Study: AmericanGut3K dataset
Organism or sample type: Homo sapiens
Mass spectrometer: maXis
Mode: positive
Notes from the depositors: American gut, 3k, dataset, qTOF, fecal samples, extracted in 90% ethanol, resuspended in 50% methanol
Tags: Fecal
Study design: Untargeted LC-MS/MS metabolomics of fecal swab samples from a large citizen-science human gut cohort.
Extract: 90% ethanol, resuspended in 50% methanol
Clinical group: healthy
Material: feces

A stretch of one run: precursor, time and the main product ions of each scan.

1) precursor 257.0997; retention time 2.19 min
257.099 100
239.148 13
235.040 9
160.148 9
180.108 8
96.043 8
247.092 8
203.133 8
220.169 7
243.020 7
207.057 7
191.070 6
139.006 6
85.100 6
189.040 6
252.970 6
193.096 5
240.128 5

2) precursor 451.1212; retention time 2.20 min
451.127 100
321.126 14
449.197 12
127.027 11
214.106 11
341.237 9
347.135 9
147.109 9
335.101 9
389.737 9
373.157 8
166.007 8
318.082 8
364.081 8
424.073 8
156.079 8
269.005 8
287.014 8

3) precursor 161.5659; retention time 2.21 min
139.054 100
126.044 93
148.057 51
145.014 24
149.061 23
124.995 21
127.048 18
144.073 17
95.010 12
124.966 12
127.124 11
138.914 10

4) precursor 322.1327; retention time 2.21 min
320.140 100
322.135 15
186.063 6
310.105 6
134.073 5
172.069 5
138.017 5
127.972 4
182.082 4
114.092 4
189.007 4
179.087 4
226.062 4
293.093 4
245.036 3
246.056 3
261.129 3
286.079 3

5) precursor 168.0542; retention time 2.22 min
168.053 100
147.039 15
139.050 14
136.055 13
146.039 10
135.053 9
159.070 7
113.036 6
124.048 5
139.181 5
126.048 5
165.058 5
122.086 5
134.033 5
145.056 5
145.090 5
117.040 5
153.033 5

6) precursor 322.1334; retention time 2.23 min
320.139 100
322.135 17
262.143 7
245.036 3
307.139 3
262.904 3
264.858 3
293.105 3
297.108 3
320.050 3
263.136 3
243.054 3
86.071 2
123.023 2
266.107 2
287.094 2
292.092 2
319.135 2

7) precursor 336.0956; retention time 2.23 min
333.117 100
263.060 91
251.079 79
195.053 73
205.017 61
143.012 55
265.099 55
146.060 53
293.071 51
177.004 47
175.110 45
247.087 45
231.056 44
159.036 43
334.111 41
292.109 40
207.054 37
214.097 37

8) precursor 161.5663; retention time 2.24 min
148.058 100
139.052 70
126.044 49
145.017 27
135.050 16
104.030 14
100.993 12
119.000 10
91.024 10
113.035 10
137.014 10
130.042 8
117.075 7
122.049 6
125.966 6

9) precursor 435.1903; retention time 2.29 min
339.134 100
293.130 80
321.118 54
179.060 26
207.055 26
161.050 25
417.189 19
225.066 18
171.037 16
435.195 15
186.089 14
417.145 12
433.194 12
257.103 11
295.088 11
341.117 11
265.985 11
342.952 11

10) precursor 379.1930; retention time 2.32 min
379.192 100
162.008 11
284.063 10
308.146 10
202.011 9
307.071 9
222.993 9
362.163 9
209.133 9
339.129 9
342.158 9
136.074 8
233.131 8
265.091 8
293.125 8
217.099 8
250.069 8
273.946 8

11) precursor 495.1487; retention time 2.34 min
495.149 100
375.197 17
429.129 8
493.127 7
265.107 6
466.233 5
322.007 5
493.171 4
124.083 4
191.148 4
493.432 4
291.079 4
473.164 4
164.106 4
170.096 4
210.964 4
297.009 4
376.206 4

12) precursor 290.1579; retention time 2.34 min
290.154 100
169.098 66
121.063 49
259.144 24
256.940 21
170.102 18
211.057 16
119.053 13
175.981 13
201.115 13
233.100 13
122.066 12
129.103 12
271.235 12
168.107 12
120.084 11
158.098 10
167.990 10

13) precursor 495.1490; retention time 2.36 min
495.151 100
375.200 24
376.198 11
268.123 8
388.138 8
282.138 7
259.017 7
316.208 7
402.138 7
493.235 6
397.084 6
151.035 6
462.132 6
493.173 6
186.048 5
335.101 5
475.179 5
309.129 5

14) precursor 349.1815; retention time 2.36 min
349.183 100
261.133 10
303.151 10
347.175 7
343.787 7
177.043 7
227.958 7
327.109 7
180.030 6
239.085 6
279.121 6
156.083 5
126.088 5
150.079 5
208.113 5
261.931 5
304.071 5
251.035 5

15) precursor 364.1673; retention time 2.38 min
364.163 100
275.115 17
231.081 13
319.138 10
314.991 10
261.144 8
310.006 8
159.064 8
189.054 8
262.132 7
203.054 7
133.014 7
154.041 7
269.092 7
234.076 7
248.101 7
267.889 7
284.032 7

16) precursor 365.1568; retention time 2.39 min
365.158 100
363.163 77
243.105 2
320.980 2

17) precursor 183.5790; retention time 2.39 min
161.064 100
126.043 14
148.054 13
145.017 13
139.050 13
163.026 12
159.975 8
181.036 7
163.058 6
162.069 5
100.989 4
137.014 4
160.059 3
174.072 3
116.972 3
161.012 3
145.987 3
165.017 3

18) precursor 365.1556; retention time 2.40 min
363.162 100
365.156 77
305.158 7

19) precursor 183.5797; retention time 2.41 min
161.065 100
139.052 31
148.058 28
163.028 24
126.044 14
181.039 12
145.019 5
100.991 4
141.959 3
117.042 3
130.125 3
117.953 3
112.027 2
164.060 2

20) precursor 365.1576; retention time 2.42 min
363.162 100
365.158 14
305.157 9

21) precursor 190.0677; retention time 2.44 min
190.068 100
161.065 41
139.052 15
144.046 6
148.059 6
125.945 5
162.063 4
163.026 4
147.035 4
159.057 4
104.029 3
177.039 3
133.017 3
141.051 2
124.989 2
167.974 2
135.047 2
167.998 2

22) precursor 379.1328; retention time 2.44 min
377.141 100
379.131 72
319.132 26
252.086 24
234.075 8
277.094 6
342.142 4
171.029 4
215.091 4
233.070 4
133.085 3
247.084 3
252.804 3
331.225 3
342.065 3
377.065 3
291.113 3
366.085 3

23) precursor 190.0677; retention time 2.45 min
190.067 100
161.066 42
139.050 28
145.016 13
144.030 13
159.018 8
144.117 7
152.064 7
174.101 6
100.970 6
177.001 6
132.979 6
183.017 6
119.000 5
177.984 4

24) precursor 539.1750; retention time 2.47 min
539.172 100
419.225 13
231.110 6
461.187 6
213.046 5
328.069 5
459.205 5
476.300 5
492.975 5
177.051 4
243.122 4
439.228 4
508.524 4
373.062 4
125.002 4
190.966 4
537.185 4
300.170 4

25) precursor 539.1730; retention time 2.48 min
539.175 100
419.221 12
439.239 6
289.055 5
313.162 4
381.770 4
252.734 4
481.189 4
448.176 4
319.091 3
457.278 3
520.232 3
176.077 3
263.070 3
287.145 3
415.271 3
424.079 3
137.043 3

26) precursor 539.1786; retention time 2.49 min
539.173 100
419.236 13
437.230 11
315.073 10
442.711 8
125.001 7
472.488 6
331.023 6
294.051 6
323.087 6
191.064 6
454.850 6
279.200 5
357.080 5
453.206 5
429.141 5
178.014 5
221.009 5

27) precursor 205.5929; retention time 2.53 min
183.079 100
161.064 64
163.028 14
126.045 13
148.056 13
139.051 12
145.017 10
184.082 9
189.041 8
143.004 7
160.059 5
181.037 5
119.000 5
152.030 4
124.991 4
162.064 3
181.792 3

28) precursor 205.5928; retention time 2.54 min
183.078 100
161.066 73
163.028 30
145.019 12
148.057 12
139.054 11
126.043 9
189.041 9
181.039 7
199.052 6
174.072 5
113.036 5
184.077 5
143.002 5
100.991 3
119.002 3

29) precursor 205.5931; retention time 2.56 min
183.078 100
161.065 94
163.029 30
139.053 26
145.015 19
148.057 12
181.038 12
174.072 12
189.040 9
164.032 6
189.996 6
131.066 6
126.048 5
139.115 5
152.057 5
181.005 5
149.133 4
193.002 4

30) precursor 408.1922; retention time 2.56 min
408.193 100
349.184 57
350.187 13

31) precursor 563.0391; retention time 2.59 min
293.015 100
481.263 54
482.272 22
295.005 11
294.015 10
271.031 8
274.055 8
252.080 7
276.160 7
267.013 7
293.145 7
474.145 7
311.984 6
286.046 6
395.139 6
325.079 6
408.985 6
481.110 6

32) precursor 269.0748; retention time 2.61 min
156.010 100
108.043 29
186.044 23
105.074 16
123.117 12
163.045 12
195.056 10
84.046 10
110.062 10
139.995 9
121.065 9
172.068 9
117.074 8
121.022 8
130.028 8
172.948 8
152.074 7
178.080 7

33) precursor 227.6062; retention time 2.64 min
205.092 100
161.065 56
207.054 44
183.079 35
163.028 26
181.038 18
189.043 15
225.064 14
145.015 14
139.052 11
126.042 8
89.058 7
196.088 6
135.049 6
206.095 6
174.073 5
152.063 4
148.056 3

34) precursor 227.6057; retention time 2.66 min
205.091 100
183.079 70
161.064 52
207.053 51
163.029 25
145.017 18
189.045 18
181.039 17
126.045 15
225.062 13
139.052 13
152.060 7
148.058 7
174.072 7
205.036 6
119.002 5

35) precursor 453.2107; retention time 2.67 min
451.215 100
453.212 15
393.209 12
394.213 2

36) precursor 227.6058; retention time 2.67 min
205.091 100
207.054 100
183.077 90
161.064 44
163.029 36
139.054 27
189.043 24
145.020 20
174.073 19
181.036 16
152.065 14
225.069 14
148.056 13
188.234 10
205.038 10
170.206 9
197.097 8
81.924 7

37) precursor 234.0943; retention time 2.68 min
234.094 100
161.063 43
205.089 22
139.054 14
183.074 8
138.053 5
190.069 5
175.027 4
132.958 4
205.025 4
212.081 4
147.037 4
126.044 3
177.050 3
221.031 3
146.043 3
168.056 3
174.000 3

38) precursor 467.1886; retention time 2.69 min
465.192 100
467.185 66
407.188 25
387.047 7
465.265 6
321.010 6
349.185 5
163.028 5
221.061 5
221.964 5
277.092 4
91.058 4
251.086 4
308.193 4
242.046 3
286.064 3
339.023 3
369.059 3

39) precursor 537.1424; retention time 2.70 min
389.090 100
241.039 90
205.017 69
223.029 62
371.080 47
224.033 20
390.092 18
187.010 15
372.081 10
389.047 10
415.255 8
259.046 7
242.039 7
215.058 6
222.981 6
161.056 6
403.054 6
521.155 6

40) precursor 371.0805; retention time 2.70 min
241.038 100
223.030 87
89.058 43
259.049 42
133.085 36
177.111 34
205.016 30
187.012 18
242.046 15
368.183 14
206.025 12
224.035 12
361.179 12
147.033 12
251.100 12
221.140 11
229.923 11
139.086 11

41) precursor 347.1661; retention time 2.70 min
347.167 100
345.148 8
241.040 7
139.023 5
130.054 5
89.056 4
135.025 4
207.980 4
235.059 4
328.205 4
156.878 4
205.014 4
314.947 4
90.054 3
197.013 3
301.124 3
119.047 3
305.051 3

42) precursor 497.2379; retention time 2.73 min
497.236 100
495.242 69
225.092 2
453.194 2
340.810 2
136.079 2
320.143 1
444.083 1

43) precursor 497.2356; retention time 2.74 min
497.237 100
495.242 33
146.012 1
409.058 1

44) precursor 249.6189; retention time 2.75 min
227.104 100
207.054 65
205.091 39
163.028 34
233.070 30
161.065 25
183.078 20
181.038 15
145.018 14
189.042 14
225.063 9
89.060 8
196.085 8
126.044 7
234.075 5
206.093 5
218.099 5
187.031 4

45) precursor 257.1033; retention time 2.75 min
257.105 100
160.045 37
182.061 25
147.038 24
249.040 16
204.071 13
205.014 11
89.059 9
148.042 9
159.050 9
178.998 8
235.088 7
161.046 7
181.060 7
207.017 6
176.987 6
110.068 6
231.030 5

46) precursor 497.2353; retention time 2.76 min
495.241 100
497.238 43
437.236 9
438.240 3

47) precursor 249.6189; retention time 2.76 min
227.104 100
207.055 66
205.091 53
163.027 35
161.065 33
233.068 31
139.051 25
189.043 25
183.078 24
145.015 21
174.074 20
196.086 20
181.039 11
152.059 10
225.066 8
89.060 7
148.056 7
124.991 6

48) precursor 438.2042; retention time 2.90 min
438.205 100
427.216 28
89.059 13
427.710 10
145.027 10
321.137 9
427.176 8
288.041 8
349.177 7
411.157 7
354.962 7
111.050 7
330.159 7
229.076 6
98.980 6
153.125 6
316.128 6
129.048 6

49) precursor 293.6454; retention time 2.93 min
271.130 100
207.056 53
277.095 47
251.079 46
249.118 34
205.092 32
183.080 26
233.071 25
163.029 23
161.066 23
218.101 23
145.018 21
174.074 20
189.043 19
181.038 19
196.083 16
227.103 13
89.059 13

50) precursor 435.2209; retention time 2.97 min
435.220 100
433.206 9
133.088 5
375.201 4
135.021 3
253.153 3
345.151 3
116.071 3
399.177 3
188.099 3
415.250 3
340.182 3
432.274 3
245.026 2
314.197 2
361.864 2
166.085 2
300.191 2

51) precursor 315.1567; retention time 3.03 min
315.157 100
293.145 10
207.054 5
89.059 5
277.097 4
251.079 4
233.073 3
271.130 2
205.092 2
163.026 2
240.111 2
181.036 2
218.097 2
133.087 2
166.090 2
189.043 2
144.079 1
278.102 1

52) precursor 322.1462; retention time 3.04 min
322.145 100
182.077 19
182.053 15
170.086 12
191.096 10
203.073 10
89.060 10
94.060 10
163.028 9
168.056 9
190.073 9
196.132 9
228.124 9
119.071 9
181.061 9
232.129 8
194.983 8
218.103 8

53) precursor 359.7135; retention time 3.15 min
89.059 100
166.091 45
133.087 45
188.103 43
351.202 39
144.078 36
210.117 30
177.112 22
351.702 19
251.079 14
232.130 12
254.143 11
233.072 10
218.098 10
163.029 8
134.088 7
283.177 7
337.672 7

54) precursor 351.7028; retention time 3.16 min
89.059 100
133.085 45
166.091 32
177.112 29
144.078 27
188.102 18
210.114 15
90.062 9
254.142 7
221.140 6
283.177 6
175.097 5
87.045 5
178.114 5
131.069 4
135.105 4
91.064 4
93.108 3

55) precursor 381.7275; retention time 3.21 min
89.059 100
133.085 77
373.215 47
188.104 41
166.090 41
144.078 36
210.117 30
177.112 28
232.129 19
254.142 15
221.138 13
373.715 12
251.080 11
359.183 10
362.222 10
199.131 8
321.121 6
134.089 6

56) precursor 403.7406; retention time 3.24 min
89.059 100
133.086 93
395.226 66
177.112 63
166.089 49
188.103 48
232.129 41
144.077 31
210.117 27
221.139 26
207.054 21
384.232 19
395.731 17
254.141 14
276.156 14
134.091 13
283.177 13
277.094 12

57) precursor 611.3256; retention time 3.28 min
611.328 100
608.390 5
604.313 5
600.845 3
603.309 3
287.094 2
603.817 2
597.241 2
609.204 2
601.317 2
499.198 2
592.331 2
471.791 2
609.377 2
507.279 2
514.054 2
551.315 2
95.089 2

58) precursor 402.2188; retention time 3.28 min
133.085 100
89.058 99
177.115 54
210.116 39
166.091 32
395.238 27
232.136 26
188.104 24
144.075 22
221.141 21
173.084 17
155.102 16
124.080 15
323.165 15
384.236 13
373.212 12
87.041 12
102.068 12

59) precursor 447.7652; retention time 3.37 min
133.084 100
89.060 88
210.117 59
439.256 52
177.113 49
232.131 31
134.088 29
103.040 28
254.143 27
144.078 27
188.101 26
195.092 25
217.107 22
428.260 19
166.090 18
221.134 17
218.111 14
199.128 14

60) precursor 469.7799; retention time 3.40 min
133.085 100
89.060 81
166.090 62
461.267 62
177.110 43
461.768 38
188.104 37
210.115 28
469.785 27
232.126 27
462.267 24
458.783 23
254.142 21
451.285 18
450.284 17
221.137 16
298.167 16
243.152 15

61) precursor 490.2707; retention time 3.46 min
89.058 100
133.085 67
177.113 29
166.094 24
487.772 21
481.295 14
195.093 13
175.094 12
483.280 12
221.141 12
265.166 12
350.142 11
480.807 11
487.266 11
144.078 11
298.171 11
107.074 10
87.042 10

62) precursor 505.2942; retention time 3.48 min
89.059 100
133.087 95
177.111 56
144.078 31
188.104 28
221.138 24
166.091 20
232.129 20
265.163 18
155.100 18
199.126 12
146.093 12
87.045 11
243.150 11
175.091 9
298.161 8
219.124 8
494.305 8

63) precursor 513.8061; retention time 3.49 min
133.087 100
89.059 63
505.297 63
232.130 40
505.797 39
87.043 27
513.807 25
210.118 24
494.310 22
254.140 21
177.112 20
221.137 20
502.829 17
483.279 15
276.158 14
102.067 14
324.700 12
103.034 12

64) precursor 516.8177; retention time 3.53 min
133.085 100
89.059 71
221.140 30
131.069 29
177.112 27
102.068 23
199.123 21
87.043 21
155.100 19
117.092 16
124.081 15
503.297 15
219.125 13
115.960 13
134.088 13
351.193 13
161.094 12
418.350 11

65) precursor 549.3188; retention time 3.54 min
89.060 100
133.085 64
177.112 55
232.129 20
188.104 20
210.119 17
549.318 14
131.069 11
166.091 11
265.163 10
199.124 9
221.139 9
144.078 8
80.055 8
254.143 7
283.172 6
545.784 6
87.043 6

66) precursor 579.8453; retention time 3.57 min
571.336 100
133.085 83
579.852 80
571.834 68
210.118 46
177.111 34
569.351 32
276.157 31
568.852 31
577.374 28
89.059 27
188.104 23
320.180 23
569.858 22
563.263 20
166.090 19
131.069 17
199.127 17

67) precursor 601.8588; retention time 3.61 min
601.858 100
133.086 77
89.058 68
593.348 59
593.850 54
599.883 44
591.375 33
166.093 31
590.865 29
177.113 25
594.347 25
221.136 21
232.130 21
254.146 21
571.832 20
188.106 19
599.376 17
361.744 16

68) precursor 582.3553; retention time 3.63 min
133.087 100
89.059 45
221.136 37
265.166 30
309.192 22
155.105 20
80.053 19
177.111 18
243.153 14
579.344 14
219.125 13
580.343 12
102.070 11
327.212 11
283.172 10
331.206 10
164.104 9
293.099 9

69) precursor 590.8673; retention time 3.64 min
133.087 100
89.058 88
188.108 47
177.115 38
103.036 33
166.089 29
589.319 28
210.116 26
221.145 22
144.077 21
155.098 18
582.379 14
522.020 13
149.047 13
293.068 13
117.095 13
232.090 13
515.305 13

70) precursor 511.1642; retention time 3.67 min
293.069 100
511.164 55
311.079 36
294.073 19
275.056 14
175.047 9
312.083 7
211.061 5
265.072 5
295.069 4
176.047 4
508.286 4
288.264 4
187.132 4
267.090 3
482.757 3
193.101 3
281.857 3

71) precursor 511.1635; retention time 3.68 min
293.069 100
511.162 57
311.083 30
275.062 24
187.139 13
165.053 9
509.317 9
312.079 8
394.152 8
125.094 7
494.261 7
509.583 7
284.066 6
394.197 6
326.103 6
396.304 6
415.307 6
509.276 6

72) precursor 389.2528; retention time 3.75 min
389.251 100
133.085 12
309.194 8
387.240 7
387.204 5
322.954 5
274.140 5
285.072 5
183.169 5
219.135 5
322.196 5
181.016 4
100.855 4
370.200 4
221.136 4
332.194 4
342.226 4
145.102 4

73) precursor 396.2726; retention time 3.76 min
396.271 100
376.269 6
258.121 5
133.066 5
167.021 5
203.995 5
376.878 5
221.161 5
354.142 5
366.990 5
379.155 5
199.170 5
393.971 5
230.053 5
324.119 5
263.873 5
359.271 5
368.730 5

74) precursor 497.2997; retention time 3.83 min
215.128 100
479.291 29
133.087 25
497.300 24
347.209 17
416.347 13
177.114 12
216.138 11
259.154 10
89.062 8
146.094 8
80.055 7
303.185 7
495.317 6
190.119 5
480.290 5
386.216 5
425.149 5
